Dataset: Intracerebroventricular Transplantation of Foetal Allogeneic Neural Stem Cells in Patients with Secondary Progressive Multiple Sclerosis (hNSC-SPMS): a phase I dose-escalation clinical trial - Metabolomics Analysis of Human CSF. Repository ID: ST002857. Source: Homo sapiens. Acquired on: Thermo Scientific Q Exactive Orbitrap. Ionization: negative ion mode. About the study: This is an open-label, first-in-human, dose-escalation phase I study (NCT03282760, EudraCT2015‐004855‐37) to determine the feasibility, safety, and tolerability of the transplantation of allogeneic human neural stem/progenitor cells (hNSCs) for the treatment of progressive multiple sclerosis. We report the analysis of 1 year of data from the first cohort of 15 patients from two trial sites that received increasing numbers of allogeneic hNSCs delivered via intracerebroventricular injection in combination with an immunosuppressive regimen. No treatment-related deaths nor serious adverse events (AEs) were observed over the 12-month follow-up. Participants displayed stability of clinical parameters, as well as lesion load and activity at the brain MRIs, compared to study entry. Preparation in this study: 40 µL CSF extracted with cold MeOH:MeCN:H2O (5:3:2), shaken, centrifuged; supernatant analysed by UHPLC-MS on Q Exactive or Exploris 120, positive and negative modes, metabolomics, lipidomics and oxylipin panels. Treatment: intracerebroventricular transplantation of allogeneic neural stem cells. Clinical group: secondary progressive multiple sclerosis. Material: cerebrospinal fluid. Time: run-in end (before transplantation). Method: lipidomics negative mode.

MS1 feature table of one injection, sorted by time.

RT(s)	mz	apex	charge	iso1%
50	158.892	3.5e4	-	-
50	213.078	9.7e3	-	-
50	230.130	8.7e3	-	-
50	271.120	8.3e3	-	-
50	183.138	7.0e3	-	-
50	206.906	1.1e4	-	-
50	198.077	9.9e3	-	-
50	156.077	9.8e3	-	-
50	189.979	8.5e3	-	-
50	130.086	8.0e3	-	-
50	198.905	1.4e4	-	-
50	242.151	9.1e3	-	-
50	128.034	9.1e3	-	-
50	314.163	8.2e3	-	-
51	211.134	9.5e3	-	-
51	238.990	9.2e3	-	-
51	345.035	8.9e3	-	-
51	232.155	8.9e3	-	-
51	242.105	8.3e3	-	-
51	595.101	9.8e3	-	-
51	183.067	9.8e3	-	-
52	228.114	1.1e4	-	-
52	256.866	9.9e3	-	-
52	226.109	9.1e3	-	-
52	162.893	8.5e4	-	-
52	152.967	1.2e4	-	-
52	243.135	1.2e4	-	-
52	210.088	8.6e3	-	-
52	301.144	7.9e3	-	-
52	148.087	6.7e3	-	-
53	204.940	1.2e4	-	-
53	369.175	9.8e3	-	-
53	257.240	9.6e3	-	-
53	192.958	8.4e3	-	-
53	291.183	8.4e3	-	-
53	216.089	8.1e3	-	-
53	746.138	8.0e3	-	-
53	508.121	7.6e3	-	-
53	522.084	7.6e3	-	-
53	376.988	7.4e3	-	-
53	299.152	8.4e3	-	-
53	187.108	8.0e3	-	-
53	251.115	7.2e3	-	-
53	200.903	9.9e3	-	-
53	189.066	7.9e3	-	-
54	242.221	1.5e4	-	-
54	238.870	1.3e4	-	-
54	265.131	9.1e3	-	-
54	285.136	8.4e3	-	-
54	237.161	8.4e3	-	-
55	158.035	9.9e3	-	-
55	208.098	8.8e3	-	-
55	190.062	8.2e3	-	-
55	288.147	8.2e3	-	-
55	160.892	5.9e4	-	-
55	177.077	3.2e4	-	-
55	288.182	1.0e4	-	-
55	324.193	1.0e4	-	-
55	150.074	9.5e3	-	-
55	252.172	8.9e3	-	-
55	238.892	8.0e3	-	-
55	214.189	7.7e3	-	-
55	212.093	7.2e3	-	-
56	293.176	1.3e4	-	-
56	234.872	1.3e4	-	-
56	257.141	1.1e4	-	-
56	204.124	8.6e3	-	-
56	214.109	8.6e3	-	-
56	169.086	8.5e3	-	-
56	447.083	7.6e3	-	-
56	307.178	7.5e3	-	-
56	204.904	2.4e4	-	-
56	182.118	9.4e3	-	-
56	242.873	7.7e3	-	-
57	154.106	1.1e4	-	-
57	242.056	9.3e3	-	-
57	135.044	8.6e3	-	-
57	327.193	8.2e3	-	-
57	237.993	8.2e3	-	-
57	184.010	1.1e4	-	-
57	242.105	9.3e3	-	-
57	436.206	8.9e3	-	-
57	290.162	7.6e3	-	-
57	316.178	7.1e3	-	-
57	251.115	6.8e3	-	-
58	238.990	1.0e4	-	-
58	244.156	9.9e3	-	-
58	194.981	9.9e3	-	-
58	133.051	9.3e3	-	-
58	151.060	8.6e3	-	-
58	237.044	8.3e3	-	-
58	156.990	7.7e3	-	-
58	225.136	7.6e3	-	-
58	181.061	6.8e3	-	-
59	159.014	2.7e4	-	-
59	375.025	8.5e3	-	-
59	226.109	7.7e3	-	-
59	188.092	7.2e3	-	-
59	177.967	8.3e3	-	-
60	223.134	2.5e4	-	-
